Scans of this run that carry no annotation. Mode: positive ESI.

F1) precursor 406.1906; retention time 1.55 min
high, above 25% of base peak: 307.1287 406.1952
mid, 5-25%: 120.0782 126.0572 173.0637 210.0919 237.1164 283.0749 291.0737 295.0719 308.1309 346.1443 363.1341 392.1310

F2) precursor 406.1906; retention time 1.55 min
high, above 25% of base peak: 70.0610 120.0825 121.0821 140.0281 167.0568 168.0967 172.0373 180.0893 206.0771 223.1336 234.1198 249.1651 263.0801 274.0660

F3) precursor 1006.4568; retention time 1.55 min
high, above 25% of base peak: 1006.4691

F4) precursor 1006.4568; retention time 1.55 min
high, above 25% of base peak: 1006.4688
low, below 5%: 138.0540 149.0636 282.1143 766.3918 771.4135 818.6622 934.4678 978.4641

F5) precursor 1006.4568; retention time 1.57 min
high, above 25% of base peak: 1006.4662
low, below 5%: 449.1936

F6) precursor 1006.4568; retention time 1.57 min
high, above 25% of base peak: 1006.4686
low, below 5%: 479.2440 552.2579

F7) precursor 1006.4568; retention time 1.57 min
high, above 25% of base peak: 1006.4684
low, below 5%: 192.0853 250.1133 390.1513 479.2943 735.0107 859.4235 881.4115 908.4595 934.4727 934.5096 935.4810 978.4650 980.5048

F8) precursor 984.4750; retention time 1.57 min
high, above 25% of base peak: 984.4850
low, below 5%: 127.0802 264.1333 337.2154 383.4332 457.2922 532.0095 633.2623 677.2996 740.3485 837.6875 980.1138 980.4363

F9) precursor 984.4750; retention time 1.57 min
high, above 25% of base peak: 984.4818
low, below 5%: 70.0638 150.0591 337.2101 457.2079 458.2297 458.3028 514.2472 551.2495 592.2877 609.3417 620.2735 966.4476 967.4979

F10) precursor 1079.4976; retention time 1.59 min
high, above 25% of base peak: 551.2484 1079.5068
mid, 5-25%: 552.2541
low, below 5%: 597.4582

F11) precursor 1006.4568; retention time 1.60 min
high, above 25% of base peak: 1006.4671
low, below 5%: 552.2483 617.2250 934.4765 997.9937 1002.4298

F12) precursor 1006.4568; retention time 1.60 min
high, above 25% of base peak: 1006.4570
mid, 5-25%: 477.2388 479.2682 482.2027 535.2286
low, below 5%: 306.3641 480.2407 510.3406 515.2449 527.2773 559.2591 639.3406 813.2699 992.3726

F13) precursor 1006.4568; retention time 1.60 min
high, above 25% of base peak: 1006.4584
mid, 5-25%: 197.1221 352.1091 446.1720 476.2501 478.1911 481.2029 531.2776 551.2345 584.3270 585.3178 599.2658 771.3922 1000.9528

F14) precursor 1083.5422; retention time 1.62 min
high, above 25% of base peak: 1083.5536
low, below 5%: 70.0624 183.1457 213.0815 303.1558 719.3444 910.7334 1055.6002 1066.4579 1068.4033

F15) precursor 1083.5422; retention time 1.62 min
high, above 25% of base peak: 1083.5538
low, below 5%: 70.0682 268.1666 365.2148 577.3191 609.3298 691.3495 701.3306 720.3481 742.4107 839.4114 1055.5336 1056.5425 1066.5807

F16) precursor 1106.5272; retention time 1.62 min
high, above 25% of base peak: 1106.5392
low, below 5%: 383.2199 594.0898 618.2732 901.4601 949.9404 1033.5085

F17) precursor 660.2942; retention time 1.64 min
high, above 25% of base peak: 660.2988
low, below 5%: 230.1623 376.1928 383.2204 434.1428 449.2760 501.2177 534.2710 547.2130 557.2091 630.3367 642.2767

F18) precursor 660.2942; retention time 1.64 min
high, above 25% of base peak: 660.2986
mid, 5-25%: 164.8525 529.1995 595.3049 633.3098
low, below 5%: 215.1365 353.2080 405.1691 447.2092 478.1988 479.2192 479.9674 634.3256 643.1957

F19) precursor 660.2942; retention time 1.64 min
high, above 25% of base peak: 70.0620 547.2132 660.2971
mid, 5-25%: 308.1508 310.1317 371.1509 390.1946 450.2209 495.2707 529.1989 548.2213 549.2107 563.2484 564.2883

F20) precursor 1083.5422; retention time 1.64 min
high, above 25% of base peak: 1083.5532
low, below 5%: 115.0870 337.2296 577.2947 1065.5387

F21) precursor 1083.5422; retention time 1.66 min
high, above 25% of base peak: 1083.5532
low, below 5%: 70.0632 184.1575 212.1411 337.2234 677.3634 839.4198

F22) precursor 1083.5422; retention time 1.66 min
high, above 25% of base peak: 1083.5562
low, below 5%: 124.9030 233.1200 338.2213 365.2112 484.2817 556.2583 577.2781 578.3087 719.3173 839.4073 839.4450 984.7741 1066.5607

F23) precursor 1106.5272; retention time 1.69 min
high, above 25% of base peak: 1106.5415
low, below 5%: 102.9377 428.1910 456.2328 843.4201 961.4636 961.8613 1034.5072 1034.5627 1102.2970 1103.8778

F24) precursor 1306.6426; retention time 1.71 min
high, above 25% of base peak: 1306.6572
low, below 5%: 665.4037 1234.6418 1250.3877

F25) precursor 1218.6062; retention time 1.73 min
high, above 25% of base peak: 1218.6226
low, below 5%: 303.1554 638.3987 1047.5802 1142.5547

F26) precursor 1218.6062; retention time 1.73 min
high, above 25% of base peak: 1218.6207
low, below 5%: 153.8989 694.3168 879.7242 1036.6559 1147.6210 1173.5587

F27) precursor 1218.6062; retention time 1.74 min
high, above 25% of base peak: 1218.6211
low, below 5%: 337.2288 603.1546 654.2784 656.2040 775.2266 784.3651 843.3831 1094.5555 1146.6390 1190.6331 1195.8054 1212.6890 1216.4878

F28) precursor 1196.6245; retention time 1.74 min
high, above 25% of base peak: 1196.6393
low, below 5%: 155.0756 326.1653 337.2123 384.2194 583.3246 589.3033 610.3366 628.3526 702.3759 1042.5435 1178.6287 1179.6155 1181.4756

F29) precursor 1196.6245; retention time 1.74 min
high, above 25% of base peak: 1196.6370
low, below 5%: 233.1211 379.2247 468.2552 470.2535 627.3574 633.2226 654.2787 657.3546 690.3674 751.2629 772.3922 920.0547 1179.6582

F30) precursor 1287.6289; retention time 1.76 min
high, above 25% of base peak: 1287.6438
low, below 5%: 672.3065 1259.6328

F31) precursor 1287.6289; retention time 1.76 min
high, above 25% of base peak: 1287.6414
low, below 5%: 839.9113 877.3570 1259.6187 1259.6542

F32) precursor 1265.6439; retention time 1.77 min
high, above 25% of base peak: 1265.6560
low, below 5%: 217.1291 365.2267 367.1974 772.3904 773.4020 901.4344 1001.3891 1021.5059 1224.0059 1231.1796 1237.6573 1257.5872 1259.2659

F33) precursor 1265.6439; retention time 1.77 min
high, above 25% of base peak: 1265.6562
low, below 5%: 70.0645 195.0751 240.1719 337.2206 366.2164 367.1920 384.2000 399.1989 494.2494 602.2683 609.3351 629.3123 859.4570

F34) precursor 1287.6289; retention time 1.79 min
high, above 25% of base peak: 1287.6437
low, below 5%: 250.1565 312.6697 350.9941 351.1698 352.2271 613.2713 820.3658 1175.3384 1256.5818 1258.3107

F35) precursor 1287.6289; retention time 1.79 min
high, above 25% of base peak: 1287.6420
low, below 5%: 60.0720 501.2365 558.6627 663.3646 687.3245 723.3633 852.3455 926.4653 978.0044 1259.6725 1281.3778

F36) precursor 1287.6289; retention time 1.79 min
high, above 25% of base peak: 1287.6378
low, below 5%: 354.2092 512.5086 520.9739 550.1389 620.2290 715.2355 837.3771 838.3895 1059.4827 1088.5336 1116.5132 1253.3351 1259.6155

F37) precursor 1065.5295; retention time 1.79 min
high, above 25% of base peak: 1065.5420
low, below 5%: 70.0657 224.1364 245.1348 363.1682 365.2191 429.2096 457.1985 554.2693 571.2708 821.4172 1037.5303

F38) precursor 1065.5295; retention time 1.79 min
high, above 25% of base peak: 1065.5419
low, below 5%: 70.0667 115.0885 155.0814 188.0992 294.1430 337.2207 338.2390 429.2179 457.2033 609.3339 621.3125 701.3292 821.4028

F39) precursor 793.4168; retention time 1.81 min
high, above 25% of base peak: 229.1550 327.1413 355.1395 439.2902 565.2723 566.2816 775.4145 776.4165 793.4198
mid, 5-25%: 70.0618 86.0971 440.2916 452.1872 478.2042

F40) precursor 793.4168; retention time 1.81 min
high, above 25% of base peak: 229.1551 327.1441 328.1459 355.1370
mid, 5-25%: 70.0649 183.1483 211.1411 230.1574 309.1306 325.9223 337.1262 356.1378 450.2131 451.2164

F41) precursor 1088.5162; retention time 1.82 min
high, above 25% of base peak: 1088.5229
low, below 5%: 71.0372 275.0952 548.2646 574.9973 604.3101 816.4164 914.4492 1015.8350 1060.5319 1082.1562

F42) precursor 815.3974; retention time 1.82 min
high, above 25% of base peak: 815.4036
mid, 5-25%: 702.3401
low, below 5%: 73.0701 556.2867 701.3200 702.3125 741.3342

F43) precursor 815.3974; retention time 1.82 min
high, above 25% of base peak: 815.4036
mid, 5-25%: 251.1301 442.1897
low, below 5%: 320.1934 327.1339 349.1365 464.1555 607.3196 656.3071 702.3362 743.3851 757.2856 799.3973

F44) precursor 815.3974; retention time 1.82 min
high, above 25% of base peak: 815.3993
mid, 5-25%: 110.0560 195.1080 245.1186 392.1364 444.2902 450.2639 559.2675 611.7333 702.3205 703.3259 703.3558 769.3873
low, below 5%: 753.4337

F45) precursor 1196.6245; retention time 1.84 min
high, above 25% of base peak: 1196.6372
low, below 5%: 169.1259 217.1329 287.1664 342.1852 449.5079 468.9297 519.2787 577.3058 609.3373 672.3518 772.4105 814.3906 850.8496

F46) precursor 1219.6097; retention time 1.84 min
high, above 25% of base peak: 1219.6208
low, below 5%: 591.3270 600.2723 802.3122 1148.6287 1191.6263

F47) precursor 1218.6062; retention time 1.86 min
high, above 25% of base peak: 1218.6165
low, below 5%: 439.0758 628.7817 683.5253 865.4650 978.5339 1070.6523 1078.9384 1176.5485 1211.0508

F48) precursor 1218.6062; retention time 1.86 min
high, above 25% of base peak: 1218.6173
mid, 5-25%: 1176.5403
low, below 5%: 239.1076 700.3518 805.2737 928.5266 978.5557 1011.4941 1019.3394 1020.3787 1087.6449 1177.8654 1187.5927 1190.6039

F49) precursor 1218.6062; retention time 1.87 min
high, above 25% of base peak: 1218.6172
mid, 5-25%: 430.2048 506.2734 711.3862 784.3620 1020.4877
low, below 5%: 373.2448 458.0973 733.5319 784.9839 797.4714 1077.5424 1142.5248 1190.6212

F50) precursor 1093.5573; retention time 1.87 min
high, above 25% of base peak: 1093.5702
mid, 5-25%: 384.2260 498.2337 603.3127 716.3102
low, below 5%: 899.6105 931.3823 984.4990 1014.6420 1077.5764 1086.9951 1087.7250

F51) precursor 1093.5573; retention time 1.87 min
high, above 25% of base peak: 1093.5680
mid, 5-25%: 118.0831 565.2389
low, below 5%: 383.2309 471.1465 685.2299 716.3483 765.4857 767.4799 792.3079 851.3956 931.1716 979.4752 1075.3075

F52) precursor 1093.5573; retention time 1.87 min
high, above 25% of base peak: 1093.5665
mid, 5-25%: 549.3310 628.3486 658.2272 752.3428 795.2972 990.4037 1053.5261 1053.5682
low, below 5%: 344.1799 384.1865 410.2495 871.3977 1067.5319

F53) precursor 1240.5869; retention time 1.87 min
high, above 25% of base peak: 1240.5909
mid, 5-25%: 489.9166 1222.5682
low, below 5%: 766.3401 776.5203 1091.5375 1180.6201 1185.1035 1234.0989 1235.2729

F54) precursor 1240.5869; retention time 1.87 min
high, above 25% of base peak: 1240.5907
mid, 5-25%: 775.5092
low, below 5%: 383.4476 683.2541 719.4033 742.3519 877.4445 1044.4951 1159.3663 1173.5775 1192.3638 1205.3898 1223.5620 1223.6116

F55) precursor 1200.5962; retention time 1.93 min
high, above 25% of base peak: 1200.6068
low, below 5%: 264.2196 765.4390 782.9396 975.4293

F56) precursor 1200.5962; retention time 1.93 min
high, above 25% of base peak: 1200.6066
low, below 5%: 148.0485 383.2302 822.4271 1132.5363 1173.6078 1174.6047

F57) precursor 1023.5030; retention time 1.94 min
high, above 25% of base peak: 323.0467 417.1728 522.2369 541.1503 551.2734 992.8932 1007.1521
mid, 5-25%: 449.2653 563.3295 795.2844 915.7279

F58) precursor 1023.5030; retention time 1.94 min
high, above 25% of base peak: 504.2776 1023.5097
mid, 5-25%: 376.2149 389.1969 510.2400 563.2827 570.2478 586.2493 597.2531 598.7065 620.0843 627.1838 693.2398 938.3900

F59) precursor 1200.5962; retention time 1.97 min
high, above 25% of base peak: 1200.6108
low, below 5%: 494.1918 518.2306 555.9600 603.3103 624.3058 774.6890 938.4811 1158.8685 1172.5951 1195.5555 1198.3306

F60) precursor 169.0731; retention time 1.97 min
high, above 25% of base peak: 169.0727
mid, 5-25%: 71.0430 83.0798 85.0969 87.0616 89.0372 95.0774 128.9429 142.0672 153.0689

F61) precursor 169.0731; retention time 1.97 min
high, above 25% of base peak: 169.0744
mid, 5-25%: 57.0662 70.0634 72.0788 85.0892 86.0568 88.0248 114.0488 124.0943 126.0874 142.0664
low, below 5%: 115.0481 154.0673

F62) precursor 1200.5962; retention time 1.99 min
high, above 25% of base peak: 1200.6111
low, below 5%: 194.1953 504.2390 749.3555 1159.2390 1172.6008

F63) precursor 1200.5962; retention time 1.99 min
high, above 25% of base peak: 483.7137 492.2527 522.2638 603.3231 683.2990 713.7074 737.7298 808.3845 1104.8756 1121.8037 1147.2849 1173.5757 1192.9496 1193.6919

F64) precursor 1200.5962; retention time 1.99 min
high, above 25% of base peak: 1200.6119
low, below 5%: 298.9077 402.1700 707.3391 886.4033 1058.5217 1121.6562 1138.6617 1143.7418 1145.4988 1146.1492 1172.5909 1172.6761 1193.9786

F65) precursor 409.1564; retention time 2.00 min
high, above 25% of base peak: 409.1530
mid, 5-25%: 130.0452 149.0876 166.0757 259.0429 289.0958 300.0269 310.1317 314.1891 319.1034 345.2526 379.0540 383.2515 384.1903

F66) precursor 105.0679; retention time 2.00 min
high, above 25% of base peak: 51.0174 77.0325 79.0493 91.0481
mid, 5-25%: 52.0213 55.0461 65.0337 103.0476
low, below 5%: 78.0351 88.9327

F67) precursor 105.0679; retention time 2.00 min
high, above 25% of base peak: 50.0092 51.0177 77.0322
mid, 5-25%: 52.0211 65.0317 78.0352

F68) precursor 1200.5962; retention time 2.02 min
high, above 25% of base peak: 1200.6047
low, below 5%: 349.2852 490.5635 655.3372 761.4846 906.4770 915.5076 1049.4629 1056.5315 1065.5825 1073.4532 1184.9940 1193.9701 1197.7977

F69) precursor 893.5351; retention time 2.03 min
high, above 25% of base peak: 741.8229

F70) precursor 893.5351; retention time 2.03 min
high, above 25% of base peak: 893.5482
low, below 5%: 236.1484 298.0963 362.2317 414.1303 475.3112 477.2767 526.2873 777.4578 877.5045 877.9414

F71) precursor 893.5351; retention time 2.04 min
high, above 25% of base peak: 893.5458
low, below 5%: 64.9842 229.1508 355.2578 362.2367 379.1532 396.2000 475.3218 526.2930 654.3643 716.4766 777.4630 876.5297 877.5297

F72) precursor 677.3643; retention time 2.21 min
high, above 25% of base peak: 379.4289 416.3836 463.2865 515.5095 594.4119 621.4807 675.5999
mid, 5-25%: 357.2317

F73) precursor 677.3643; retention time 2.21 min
high, above 25% of base peak: 183.1688 188.1202 249.2473 259.2323 279.2915 282.0421 292.2826 347.1996 515.5082 516.5065 516.5376 621.5242
mid, 5-25%: 183.1102 515.4650

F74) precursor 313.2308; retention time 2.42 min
high, above 25% of base peak: 313.2338
low, below 5%: 111.0569

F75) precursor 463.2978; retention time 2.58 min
high, above 25% of base peak: 68.0112 82.9978 111.0296 127.0196 128.0249 136.0660 170.0757 171.0484 186.0709 215.0776 337.1509 338.1491 377.1819 378.1865

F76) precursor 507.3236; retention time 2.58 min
high, above 25% of base peak: 507.3186
mid, 5-25%: 98.0255 111.0283 112.0398 142.0531 156.0559 156.0690 184.0907 199.0782 287.1294 319.1303 381.1732
low, below 5%: 335.1253 421.2008

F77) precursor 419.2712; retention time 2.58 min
high, above 25% of base peak: 68.0136 82.9994 84.0032 85.0016 95.0340 98.0230 112.0373 142.0485 171.0436 333.1501
mid, 5-25%: 128.0246 141.0363 187.8288 293.1239

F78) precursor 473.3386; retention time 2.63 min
high, above 25% of base peak: 57.0654 83.0091 83.0457 85.0976 89.0590 96.0838 127.0372 134.0872 186.0797 192.1613 211.0828 215.0804 337.1639 473.3340

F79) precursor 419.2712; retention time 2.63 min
high, above 25% of base peak: 419.2698
mid, 5-25%: 133.0860 239.1443
low, below 5%: 85.0968 89.0550 99.1150 177.1048 221.1315 221.1516 271.2516 322.3943 333.1237 377.2664 416.9868

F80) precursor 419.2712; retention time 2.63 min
high, above 25% of base peak: 71.0826 89.0576 419.2724
mid, 5-25%: 57.0669 133.0819 239.1469
low, below 5%: 85.0955 97.0965 131.0654 182.0768 240.1418 293.1220 294.1348 361.2469

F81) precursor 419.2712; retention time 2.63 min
high, above 25% of base peak: 57.0662 71.0882 83.0046 89.0551 97.0969 209.1241
mid, 5-25%: 83.0834 119.0494 302.1776 377.2520 416.8051
low, below 5%: 377.7031

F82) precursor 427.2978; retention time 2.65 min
high, above 25% of base peak: 427.3000
mid, 5-25%: 203.1214 271.1573 305.1131 411.3069
low, below 5%: 89.0554 91.0539 158.9667 367.2641 383.2369 412.3056 412.3208 424.7134 424.8417

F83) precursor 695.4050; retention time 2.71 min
high, above 25% of base peak: 695.4107
low, below 5%: 160.0325 233.1537 295.1724 371.1568 425.3678 446.5292 493.1955 638.3814 690.9143

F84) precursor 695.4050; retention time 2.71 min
high, above 25% of base peak: 695.4108
mid, 5-25%: 94.0305 105.0687 147.1244 219.1654
low, below 5%: 81.0293 87.0392 281.1624 318.1719 322.1005 379.2408 392.1903 513.3780 639.3497

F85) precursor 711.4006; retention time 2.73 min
high, above 25% of base peak: 711.4033
low, below 5%: 409.1882

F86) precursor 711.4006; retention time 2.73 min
high, above 25% of base peak: 711.4065
mid, 5-25%: 117.0929 437.1813 679.5412
low, below 5%: 242.2783 678.3273

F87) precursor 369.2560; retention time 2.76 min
high, above 25% of base peak: 283.2622
mid, 5-25%: 57.0718 73.0446 145.1373 255.1417 311.3233
low, below 5%: 107.9684

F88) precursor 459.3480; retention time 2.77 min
high, above 25% of base peak: 198.0230 217.0770 279.8768 289.0454 369.2726 456.6911 456.7509
mid, 5-25%: 189.0094 336.1642 444.1952

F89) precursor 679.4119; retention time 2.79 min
high, above 25% of base peak: 679.4196
low, below 5%: 679.7185

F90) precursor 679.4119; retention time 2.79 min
high, above 25% of base peak: 679.4196

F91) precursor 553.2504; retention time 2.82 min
high, above 25% of base peak: 81.0713 419.1837 553.2551
mid, 5-25%: 57.0695 67.0143 117.0888 133.0856 165.0504 240.1128 405.1631 420.1719 483.3676 517.3878 537.3835

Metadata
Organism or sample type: Antarctic bacteria
Instrument: Agilent QTOF
Preparation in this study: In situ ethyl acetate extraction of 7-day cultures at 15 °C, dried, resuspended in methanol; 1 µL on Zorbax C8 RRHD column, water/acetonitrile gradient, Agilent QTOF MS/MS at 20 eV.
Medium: SBD
Treatment: sodium nitroprusside (SNP)
Title: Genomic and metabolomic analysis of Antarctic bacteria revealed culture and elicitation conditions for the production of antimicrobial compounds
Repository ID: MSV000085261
